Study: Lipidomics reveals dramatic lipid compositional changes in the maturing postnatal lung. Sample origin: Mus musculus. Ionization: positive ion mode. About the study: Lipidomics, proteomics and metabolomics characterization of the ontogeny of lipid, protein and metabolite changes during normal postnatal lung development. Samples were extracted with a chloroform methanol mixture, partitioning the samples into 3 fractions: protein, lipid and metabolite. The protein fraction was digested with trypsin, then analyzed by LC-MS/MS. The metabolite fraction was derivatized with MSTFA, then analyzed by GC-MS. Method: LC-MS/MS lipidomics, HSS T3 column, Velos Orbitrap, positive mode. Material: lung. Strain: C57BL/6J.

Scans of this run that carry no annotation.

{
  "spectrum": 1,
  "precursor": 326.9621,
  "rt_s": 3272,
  "mz": [110.093, 133.093, 164.963, 169.189, 175.010, 183.201, 185.109, 197.011, 207.162, 226.998, 235.274, 251.058, 252.242, 253.148, 263.064, 266.330, 271.234, 285.187, 291.173, 295.038, 298.899, 308.203],
  "abundance": [4.9, 12.2, 3.3, 5.4, 9.7, 3.6, 3.1, 4.0, 11.8, 4.1, 5.0, 100.0, 18.2, 12.3, 3.3, 4.3, 12.9, 6.2, 8.8, 4.3, 3.3, 9.0]
}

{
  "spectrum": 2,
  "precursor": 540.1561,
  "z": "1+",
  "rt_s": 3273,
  "mz": [149.044, 150.043, 151.041, 167.054, 169.051, 281.049, 282.051, 283.046, 284.047, 285.044, 299.059, 300.060, 301.057, 302.057, 303.055, 346.971, 347.972, 348.970, 363.024, 417.031, 418.032, 419.030],
  "abundance": [52.0, 15.1, 38.9, 15.4, 16.5, 14.3, 10.2, 44.7, 15.0, 15.2, 27.5, 25.4, 100.0, 32.4, 36.1, 22.1, 11.4, 20.5, 11.3, 18.2, 19.8, 57.4]
}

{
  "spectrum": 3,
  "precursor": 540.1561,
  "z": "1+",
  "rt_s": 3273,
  "mz": [281.167, 282.069, 283.010, 284.032, 285.022, 506.184, 507.124, 523.084, 523.693],
  "abundance": [2.4, 2.7, 11.0, 4.5, 4.8, 3.2, 35.2, 100.0, 4.6]
}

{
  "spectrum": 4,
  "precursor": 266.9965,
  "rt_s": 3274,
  "mz": [103.987, 106.861, 119.105, 162.074, 172.816, 181.216],
  "abundance": [72.9, 100.0, 83.3, 62.4, 73.7, 73.9]
}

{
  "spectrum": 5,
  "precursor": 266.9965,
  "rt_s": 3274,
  "mz": [84.033, 123.035, 137.104, 147.039, 152.027, 156.070, 175.117, 197.045, 199.162, 207.191, 209.064, 210.211, 213.128, 221.941, 231.114, 235.081, 240.945, 249.264],
  "abundance": [8.3, 7.4, 9.3, 12.3, 7.1, 19.3, 25.9, 49.3, 11.4, 6.3, 38.2, 12.7, 8.9, 15.1, 10.7, 16.8, 23.3, 100.0]
}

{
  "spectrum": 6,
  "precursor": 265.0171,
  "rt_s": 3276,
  "mz": [93.087, 125.952, 172.895, 227.214, 249.992, 254.962, 265.018],
  "abundance": [0.6, 0.7, 0.7, 0.7, 0.9, 1.3, 100.0]
}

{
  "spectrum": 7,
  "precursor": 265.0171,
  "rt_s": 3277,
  "mz": [127.013, 135.105, 150.118, 177.220, 182.169, 191.085, 205.206, 208.053, 229.153, 247.198, 248.127, 250.053],
  "abundance": [7.4, 6.5, 8.7, 16.5, 6.6, 17.4, 43.5, 7.5, 15.6, 100.0, 38.4, 12.9]
}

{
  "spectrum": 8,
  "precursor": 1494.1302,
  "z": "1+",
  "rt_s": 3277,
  "mz": [734.583, 735.561, 736.640, 748.653, 749.668, 758.587, 759.911, 760.586, 761.570, 762.448, 774.713, 775.644, 917.534, 918.610, 943.793, 944.765, 1128.073, 1436.015],
  "abundance": [88.6, 86.1, 7.1, 16.1, 15.0, 3.8, 13.0, 98.1, 100.0, 3.3, 13.4, 19.6, 5.8, 7.2, 6.8, 5.5, 2.0, 7.2]
}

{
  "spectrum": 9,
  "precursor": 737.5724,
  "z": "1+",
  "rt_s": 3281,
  "mz": [124.999, 184.072, 185.075, 186.076, 187.080],
  "abundance": [3.3, 100.0, 34.3, 29.3, 4.3]
}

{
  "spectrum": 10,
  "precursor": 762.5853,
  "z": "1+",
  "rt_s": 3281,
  "mz": [183.980, 185.004, 186.060],
  "abundance": [100.0, 24.8, 10.5]
}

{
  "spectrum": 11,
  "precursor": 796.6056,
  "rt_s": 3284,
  "mz": [183.986, 184.991, 186.046, 655.547, 753.451],
  "abundance": [100.0, 23.9, 8.4, 2.8, 12.9]
}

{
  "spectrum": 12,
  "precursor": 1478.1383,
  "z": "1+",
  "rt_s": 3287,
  "mz": [718.567, 719.660, 734.573, 735.576, 744.613, 745.623, 746.527, 748.670, 749.573, 758.685, 759.664, 760.656, 761.701, 917.757, 918.670, 927.781, 928.636, 1420.122],
  "abundance": [9.8, 10.2, 57.2, 49.5, 90.7, 100.0, 2.1, 11.1, 12.5, 10.1, 11.0, 5.2, 7.4, 7.5, 6.8, 3.2, 2.4, 7.0]
}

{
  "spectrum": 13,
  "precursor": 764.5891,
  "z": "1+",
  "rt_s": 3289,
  "mz": [124.999, 184.072, 185.076, 186.076, 187.080],
  "abundance": [3.1, 100.0, 42.0, 44.5, 8.5]
}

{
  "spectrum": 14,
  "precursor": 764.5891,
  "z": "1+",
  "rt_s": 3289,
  "mz": [183.984, 184.993, 185.975, 187.007, 499.418, 623.561, 705.615, 721.558],
  "abundance": [100.0, 46.2, 49.8, 10.4, 2.2, 11.8, 2.1, 2.3]
}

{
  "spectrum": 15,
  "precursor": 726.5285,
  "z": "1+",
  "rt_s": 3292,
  "mz": [361.268, 362.254, 363.268, 364.244, 365.237, 366.228, 366.926, 708.536],
  "abundance": [16.1, 32.9, 25.8, 87.6, 100.0, 67.1, 2.7, 44.6]
}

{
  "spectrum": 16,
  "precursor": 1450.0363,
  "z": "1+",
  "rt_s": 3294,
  "mz": [450.299, 451.315, 688.754, 689.384, 690.678, 692.705, 706.667, 707.636, 716.767, 717.945, 730.561, 734.589, 744.577, 745.716, 760.600, 761.585, 774.710, 800.761, 857.580, 859.697, 1391.163, 1431.728],
  "abundance": [26.2, 8.4, 7.3, 3.1, 81.4, 9.1, 9.4, 16.2, 43.0, 12.3, 3.0, 27.2, 9.5, 7.7, 100.0, 8.1, 3.9, 7.8, 5.1, 5.9, 7.3, 5.0]
}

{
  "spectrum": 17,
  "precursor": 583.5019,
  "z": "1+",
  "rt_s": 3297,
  "mz": [135.129, 175.133, 187.129, 199.174, 201.159, 203.105, 213.121, 261.282, 267.186, 269.197, 279.245, 285.223, 287.251, 295.232, 305.320, 393.368, 425.489, 491.554, 509.509, 535.707, 547.669, 565.512],
  "abundance": [5.9, 3.4, 3.4, 3.4, 7.2, 10.3, 3.4, 3.3, 8.3, 18.9, 100.0, 10.2, 3.6, 3.4, 3.5, 4.3, 5.2, 15.7, 8.7, 3.1, 4.9, 20.1]
}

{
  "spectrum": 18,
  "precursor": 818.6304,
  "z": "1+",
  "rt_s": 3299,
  "mz": [183.969, 677.557, 678.484, 759.593, 760.565, 761.555],
  "abundance": [14.8, 100.0, 2.3, 6.4, 92.8, 2.8]
}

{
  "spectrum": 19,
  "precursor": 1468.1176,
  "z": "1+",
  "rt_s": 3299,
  "mz": [707.692, 708.673, 734.586, 735.545, 736.157, 748.683, 749.616, 761.657, 762.587, 917.683, 918.703, 1410.079],
  "abundance": [2.9, 2.2, 98.6, 100.0, 3.6, 17.6, 15.1, 2.4, 2.8, 5.5, 4.0, 6.6]
}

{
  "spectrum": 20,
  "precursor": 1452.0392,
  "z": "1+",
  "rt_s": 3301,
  "mz": [482.406, 692.657, 706.516, 718.626, 726.698, 760.568, 774.856, 775.892, 875.736, 893.702, 925.683, 943.646, 949.712, 1195.934, 1393.044],
  "abundance": [12.0, 100.0, 10.5, 24.6, 6.3, 53.4, 16.8, 10.1, 32.3, 8.7, 4.3, 18.1, 8.2, 6.8, 22.9]
}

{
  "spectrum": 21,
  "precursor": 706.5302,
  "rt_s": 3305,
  "mz": [184.031, 266.285, 267.279, 268.270, 420.257, 552.576, 663.599, 706.521],
  "abundance": [78.8, 100.0, 2.2, 5.1, 6.1, 2.1, 3.0, 66.8]
}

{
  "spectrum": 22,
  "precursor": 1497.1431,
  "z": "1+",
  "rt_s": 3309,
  "mz": [734.612, 735.590, 736.546, 737.595, 748.733, 749.586, 750.561, 751.661, 760.607, 761.589, 762.580, 763.570, 774.609, 775.645, 776.704, 777.714, 918.816, 919.668, 944.708, 945.766, 946.745, 1438.055],
  "abundance": [40.8, 96.1, 90.6, 33.7, 6.9, 10.0, 13.7, 6.4, 34.2, 100.0, 96.8, 39.8, 6.4, 10.9, 15.5, 5.3, 5.0, 4.3, 3.9, 5.3, 3.9, 14.7]
}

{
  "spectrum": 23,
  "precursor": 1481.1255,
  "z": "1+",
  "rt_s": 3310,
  "mz": [718.587, 719.623, 720.627, 721.515, 734.668, 735.684, 736.840, 745.900, 746.710, 747.605, 760.615, 761.585, 762.668, 763.525, 774.729, 775.685, 805.768, 880.536, 903.840, 904.766, 943.777, 1422.078],
  "abundance": [26.0, 28.7, 100.0, 47.5, 19.9, 24.5, 6.4, 7.0, 28.2, 19.3, 82.8, 85.2, 16.3, 7.6, 14.5, 19.0, 7.3, 6.9, 12.6, 7.6, 8.6, 16.7]
}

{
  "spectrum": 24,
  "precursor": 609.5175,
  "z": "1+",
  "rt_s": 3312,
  "mz": [135.134, 159.014, 169.130, 187.153, 203.192, 213.120, 219.260, 227.217, 261.307, 271.245, 277.281, 279.242, 279.884, 281.156, 285.272, 305.334, 311.207, 313.388, 355.070, 517.548, 535.555, 591.531],
  "abundance": [5.0, 2.9, 3.0, 3.0, 4.2, 4.7, 2.9, 3.1, 4.1, 3.4, 5.6, 100.0, 5.9, 5.1, 3.4, 9.9, 8.1, 3.8, 17.3, 3.5, 4.0, 27.5]
}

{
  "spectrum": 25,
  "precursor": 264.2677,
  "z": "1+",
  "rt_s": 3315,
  "mz": [79.024, 82.075, 121.085, 135.152, 149.195, 164.170, 166.118, 167.188, 168.100, 172.223, 190.076, 193.170, 204.188, 205.080, 207.168, 216.117, 220.210, 222.094, 227.091, 228.195, 229.241, 236.202],
  "abundance": [15.7, 100.0, 23.9, 27.2, 19.9, 18.5, 12.4, 16.2, 19.6, 13.8, 11.2, 13.7, 53.4, 25.7, 15.6, 18.1, 35.0, 23.0, 9.7, 23.8, 31.3, 26.6]
}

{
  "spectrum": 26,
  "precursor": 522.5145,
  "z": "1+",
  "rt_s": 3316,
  "mz": [184.032, 257.259, 264.230, 265.207, 266.202, 282.221, 283.218, 284.311, 492.512, 502.503, 504.493],
  "abundance": [3.2, 2.7, 30.3, 62.8, 36.2, 3.3, 7.1, 3.3, 16.5, 3.2, 100.0]
}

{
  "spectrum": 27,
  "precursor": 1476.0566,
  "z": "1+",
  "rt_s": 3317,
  "mz": [583.506, 707.328, 715.363, 716.558, 730.856, 742.794, 746.620, 751.732, 752.663, 758.590, 760.737, 770.769, 774.883, 798.827],
  "abundance": [6.1, 5.3, 16.8, 100.0, 6.3, 17.5, 26.0, 11.8, 24.9, 6.1, 44.2, 7.1, 48.1, 13.0]
}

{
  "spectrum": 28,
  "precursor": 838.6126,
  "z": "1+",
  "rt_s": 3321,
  "mz": [184.014, 184.990, 185.995, 187.044, 261.952, 653.540],
  "abundance": [100.0, 28.7, 18.0, 2.5, 5.9, 3.9]
}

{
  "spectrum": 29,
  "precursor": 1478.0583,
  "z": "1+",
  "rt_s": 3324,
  "mz": [706.688, 708.760, 716.439, 718.503, 732.977, 734.565, 744.592, 748.704, 752.480, 760.617, 761.643, 774.546, 775.754, 803.690, 833.769, 917.707, 925.938, 943.718, 1146.873, 1418.860, 1459.895],
  "abundance": [6.0, 2.2, 7.1, 87.9, 7.0, 14.5, 30.6, 3.8, 3.3, 100.0, 5.1, 8.2, 3.5, 2.9, 4.7, 7.8, 3.8, 3.5, 2.4, 6.7, 4.9]
}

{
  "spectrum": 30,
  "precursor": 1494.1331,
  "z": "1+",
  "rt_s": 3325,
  "mz": [734.588, 748.700, 760.638, 774.606, 917.626, 943.636, 1435.110],
  "abundance": [88.7, 14.4, 100.0, 14.0, 7.1, 5.2, 6.5]
}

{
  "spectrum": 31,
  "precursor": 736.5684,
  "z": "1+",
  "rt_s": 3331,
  "mz": [124.999, 184.072, 185.076, 186.076],
  "abundance": [2.6, 100.0, 24.3, 10.4]
}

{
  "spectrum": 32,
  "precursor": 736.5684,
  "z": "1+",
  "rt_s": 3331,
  "mz": [183.981, 185.000, 186.021],
  "abundance": [100.0, 29.3, 11.2]
}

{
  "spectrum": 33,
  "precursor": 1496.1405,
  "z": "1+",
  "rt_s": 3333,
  "mz": [734.576, 735.572, 736.581, 748.574, 749.632, 750.682, 760.589, 761.609, 762.585, 763.509, 774.615, 775.703, 776.721, 917.867, 918.771, 919.646, 943.841, 944.775, 945.664, 1437.062],
  "abundance": [61.3, 96.8, 54.2, 7.8, 15.8, 6.0, 66.5, 100.0, 63.9, 2.4, 8.9, 15.3, 10.2, 2.5, 6.8, 3.5, 3.4, 6.2, 4.2, 10.4]
}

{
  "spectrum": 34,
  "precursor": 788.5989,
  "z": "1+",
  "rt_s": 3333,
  "mz": [184.023, 185.049, 186.056, 729.542, 745.604],
  "abundance": [100.0, 22.6, 10.6, 2.1, 4.5]
}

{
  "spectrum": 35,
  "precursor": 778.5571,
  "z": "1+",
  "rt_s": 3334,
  "mz": [91.054, 93.069, 95.085, 105.069, 107.085, 119.084, 121.100, 124.999, 184.072, 185.076, 186.076, 292.298, 293.303, 387.288, 388.291, 389.293, 390.306, 391.275],
  "abundance": [2.6, 3.6, 3.5, 2.5, 2.2, 2.1, 2.3, 3.1, 100.0, 19.9, 6.9, 3.0, 2.7, 8.9, 13.5, 8.4, 2.9, 3.0]
}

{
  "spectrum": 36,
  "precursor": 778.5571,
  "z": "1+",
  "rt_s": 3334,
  "mz": [183.984, 185.056, 292.311, 387.236, 388.226, 389.271, 390.251, 391.223, 392.211, 392.839, 609.455, 637.565, 760.630],
  "abundance": [10.4, 2.4, 2.1, 21.2, 43.8, 40.7, 70.1, 100.0, 47.7, 2.2, 2.7, 37.6, 44.7]
}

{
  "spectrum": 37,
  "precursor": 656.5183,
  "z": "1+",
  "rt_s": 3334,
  "mz": [293.158, 311.188, 311.934, 385.221, 621.485, 639.495],
  "abundance": [7.8, 100.0, 2.8, 14.5, 8.8, 50.3]
}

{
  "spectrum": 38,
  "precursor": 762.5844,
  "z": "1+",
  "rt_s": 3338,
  "mz": [124.999, 184.072, 185.076, 186.076],
  "abundance": [3.1, 100.0, 24.4, 10.7]
}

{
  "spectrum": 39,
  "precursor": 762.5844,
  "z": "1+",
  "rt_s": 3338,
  "mz": [184.024, 185.042, 185.991, 378.332],
  "abundance": [100.0, 31.6, 13.0, 2.1]
}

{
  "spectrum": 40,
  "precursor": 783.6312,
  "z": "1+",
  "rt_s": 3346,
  "mz": [184.017, 184.826, 600.598, 723.540, 724.508, 765.644],
  "abundance": [100.0, 4.1, 2.8, 2.9, 23.2, 20.6]
}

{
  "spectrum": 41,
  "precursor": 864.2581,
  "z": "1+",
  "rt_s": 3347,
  "mz": [183.995, 184.961, 221.061, 267.007, 281.047, 340.979, 355.055, 355.830, 371.044, 429.152, 445.098, 503.075, 519.211, 577.173, 600.437, 679.610, 798.894, 814.187, 815.182, 829.271, 832.527, 846.548],
  "abundance": [100.0, 14.3, 3.6, 4.9, 10.1, 11.0, 70.4, 2.8, 10.7, 14.1, 22.0, 26.1, 5.1, 12.1, 2.2, 3.1, 6.2, 7.3, 53.1, 27.4, 2.2, 4.4]
}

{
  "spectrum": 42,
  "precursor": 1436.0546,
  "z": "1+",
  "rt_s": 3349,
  "mz": [462.233, 496.262, 577.630, 650.677, 718.574, 786.713, 788.785, 811.656, 826.536],
  "abundance": [2.0, 8.9, 100.0, 2.0, 50.0, 20.1, 11.2, 3.7, 3.5]
}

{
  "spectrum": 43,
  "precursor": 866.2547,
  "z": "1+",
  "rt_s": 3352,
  "mz": [184.043, 186.106, 281.044, 355.039, 356.052, 357.077, 371.221, 373.067, 429.082, 430.190, 431.148, 445.169, 447.022, 504.153, 505.136, 579.086, 681.742, 725.747, 801.206, 816.255, 817.195, 831.259],
  "abundance": [13.9, 6.4, 13.4, 55.3, 24.8, 44.6, 17.9, 6.5, 13.0, 10.1, 22.9, 16.2, 13.3, 11.2, 24.8, 14.7, 37.6, 9.3, 11.9, 18.3, 100.0, 51.4]
}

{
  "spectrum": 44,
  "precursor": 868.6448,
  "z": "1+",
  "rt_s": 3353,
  "mz": [284.113, 419.283, 430.461, 530.533, 603.696, 628.371, 678.735, 683.594, 684.404, 727.716, 784.908, 808.661, 809.897, 810.626, 811.280, 819.354, 832.966],
  "abundance": [2.6, 2.8, 2.6, 2.2, 3.3, 3.3, 2.4, 83.0, 4.0, 8.1, 2.8, 12.5, 7.5, 100.0, 2.4, 2.3, 3.5]
}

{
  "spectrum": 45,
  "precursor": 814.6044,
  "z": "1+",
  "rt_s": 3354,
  "mz": [120.965, 124.999, 127.003, 164.007, 184.072, 185.076, 186.076, 187.080, 651.530, 673.513],
  "abundance": [10.2, 8.5, 2.3, 6.6, 100.0, 38.4, 36.6, 8.1, 3.4, 8.9]
}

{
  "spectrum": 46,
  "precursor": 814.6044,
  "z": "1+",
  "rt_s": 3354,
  "mz": [183.998, 185.003, 185.992, 186.950, 673.536, 674.458, 691.592, 771.476, 772.347],
  "abundance": [61.2, 26.0, 22.8, 3.9, 86.5, 3.4, 7.8, 100.0, 5.3]
}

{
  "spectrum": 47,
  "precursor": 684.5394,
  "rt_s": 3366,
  "mz": [293.164, 294.210, 311.244, 312.290, 313.144, 337.270, 338.221, 339.233, 341.166, 355.039, 385.298, 386.294, 387.385, 429.083, 563.133, 575.631, 625.360, 649.542, 666.400, 667.511, 668.283],
  "abundance": [5.0, 6.0, 8.2, 8.1, 4.2, 35.1, 59.3, 38.9, 6.1, 9.2, 4.0, 6.4, 3.8, 41.5, 2.7, 2.3, 2.7, 12.6, 8.7, 100.0, 4.0]
}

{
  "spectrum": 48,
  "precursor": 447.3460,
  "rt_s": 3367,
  "mz": [141.054, 149.029, 289.065, 307.177, 431.164],
  "abundance": [71.3, 6.5, 100.0, 33.8, 13.4]
}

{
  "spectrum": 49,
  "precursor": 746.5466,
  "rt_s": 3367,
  "mz": [183.994, 185.009, 577.505, 603.596, 604.570, 605.542, 606.282, 703.570, 728.640],
  "abundance": [57.6, 8.4, 11.7, 8.7, 13.8, 100.0, 2.6, 3.5, 9.1]
}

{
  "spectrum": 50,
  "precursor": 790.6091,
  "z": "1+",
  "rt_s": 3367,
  "mz": [124.999, 127.003, 184.072, 185.076, 186.076, 187.080],
  "abundance": [6.3, 2.3, 100.0, 32.9, 33.7, 7.8]
}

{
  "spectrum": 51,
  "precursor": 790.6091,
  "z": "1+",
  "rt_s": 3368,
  "mz": [184.006, 184.968, 185.965, 186.982, 605.560, 607.401, 649.586, 731.480, 747.551, 772.646, 790.620],
  "abundance": [100.0, 44.2, 43.8, 13.3, 6.5, 2.0, 14.9, 15.7, 10.3, 3.9, 4.2]
}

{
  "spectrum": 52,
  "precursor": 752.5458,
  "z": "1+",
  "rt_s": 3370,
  "mz": [360.300, 364.244, 365.225, 366.212, 387.300, 388.269, 389.271, 391.309, 392.306, 393.287, 394.292, 416.263, 611.514, 612.149, 734.542],
  "abundance": [2.2, 17.0, 22.4, 11.6, 4.7, 13.6, 7.1, 2.6, 7.0, 8.4, 4.7, 2.3, 100.0, 4.3, 10.9]
}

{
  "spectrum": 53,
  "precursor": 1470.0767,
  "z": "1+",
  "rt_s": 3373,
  "mz": [478.453, 603.705, 685.500, 710.230, 726.488, 727.597, 734.656, 735.742, 736.687, 737.860, 744.583, 749.737, 750.796, 751.634, 762.470, 768.730, 786.403, 806.896, 914.328, 918.565, 1453.199],
  "abundance": [5.0, 8.4, 6.2, 21.4, 8.3, 6.0, 59.5, 100.0, 81.3, 51.3, 13.2, 30.0, 13.5, 4.6, 4.3, 5.6, 12.1, 9.7, 17.4, 13.5, 25.8]
}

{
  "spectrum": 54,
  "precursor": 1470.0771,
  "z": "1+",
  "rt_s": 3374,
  "mz": [604.619, 709.492, 726.594, 734.539, 735.568, 736.587, 744.612, 748.539, 749.659, 750.792, 761.806, 762.568, 764.494, 802.784, 804.844, 859.709, 917.589, 918.697, 919.690, 1005.606, 1410.976, 1452.556],
  "abundance": [4.4, 7.2, 4.0, 82.1, 100.0, 91.6, 7.8, 8.3, 29.6, 12.8, 4.8, 3.4, 3.7, 7.6, 3.0, 2.9, 3.2, 4.8, 7.6, 3.2, 6.3, 5.7]
}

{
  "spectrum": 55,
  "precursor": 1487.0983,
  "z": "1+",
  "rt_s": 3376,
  "mz": [603.598, 629.555, 670.438, 678.588, 702.653, 706.526, 718.604, 744.675, 752.656, 770.598, 786.664, 800.590, 810.672, 861.275, 864.411, 885.583, 897.610, 910.545, 911.667, 1424.154, 1453.156, 1469.976],
  "abundance": [35.1, 35.3, 6.5, 100.0, 57.8, 11.5, 6.9, 43.2, 6.9, 10.0, 50.4, 8.5, 53.1, 6.8, 7.2, 38.1, 6.0, 15.5, 41.1, 7.0, 7.5, 21.3]
}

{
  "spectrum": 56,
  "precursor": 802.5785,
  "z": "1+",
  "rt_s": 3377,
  "mz": [184.009, 387.307, 388.272, 389.288, 414.277, 416.292, 417.137, 524.448, 619.608, 661.566, 742.623, 743.568, 784.582],
  "abundance": [44.5, 27.6, 2.7, 7.4, 26.2, 100.0, 2.5, 2.3, 2.7, 4.6, 3.9, 4.4, 59.0]
}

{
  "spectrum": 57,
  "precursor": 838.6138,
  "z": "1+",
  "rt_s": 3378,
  "mz": [184.042, 185.019, 186.012, 653.666],
  "abundance": [100.0, 26.6, 10.4, 2.4]
}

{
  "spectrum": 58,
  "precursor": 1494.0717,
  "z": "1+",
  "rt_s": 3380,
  "mz": [627.551, 706.505, 707.539, 708.642, 720.687, 721.680, 733.896, 734.605, 748.613, 759.973, 760.622, 762.874, 767.152, 774.726, 786.609, 787.659, 788.651, 819.787, 917.566, 970.797, 1311.501, 1435.061],
  "abundance": [12.6, 5.3, 23.4, 8.6, 7.8, 3.7, 5.3, 93.9, 16.5, 15.5, 100.0, 4.1, 3.4, 4.4, 12.6, 39.6, 16.7, 3.8, 3.5, 6.1, 4.0, 11.8]
}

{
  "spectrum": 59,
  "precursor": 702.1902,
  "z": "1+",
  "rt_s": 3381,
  "mz": [184.072, 237.077, 238.078, 239.074, 311.096, 313.093],
  "abundance": [5.4, 100.0, 27.0, 32.8, 4.8, 2.7]
}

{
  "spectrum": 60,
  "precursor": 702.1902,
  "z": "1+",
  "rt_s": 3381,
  "mz": [207.000, 209.031, 237.018, 238.006, 239.004, 311.054, 312.131, 313.014, 355.031, 356.103, 357.024, 385.049, 386.047, 387.080, 429.127, 431.080, 561.608, 684.446],
  "abundance": [6.0, 2.6, 100.0, 34.6, 44.5, 12.6, 7.3, 9.6, 4.6, 2.6, 3.8, 3.8, 2.8, 6.6, 3.0, 3.8, 3.2, 3.0]
}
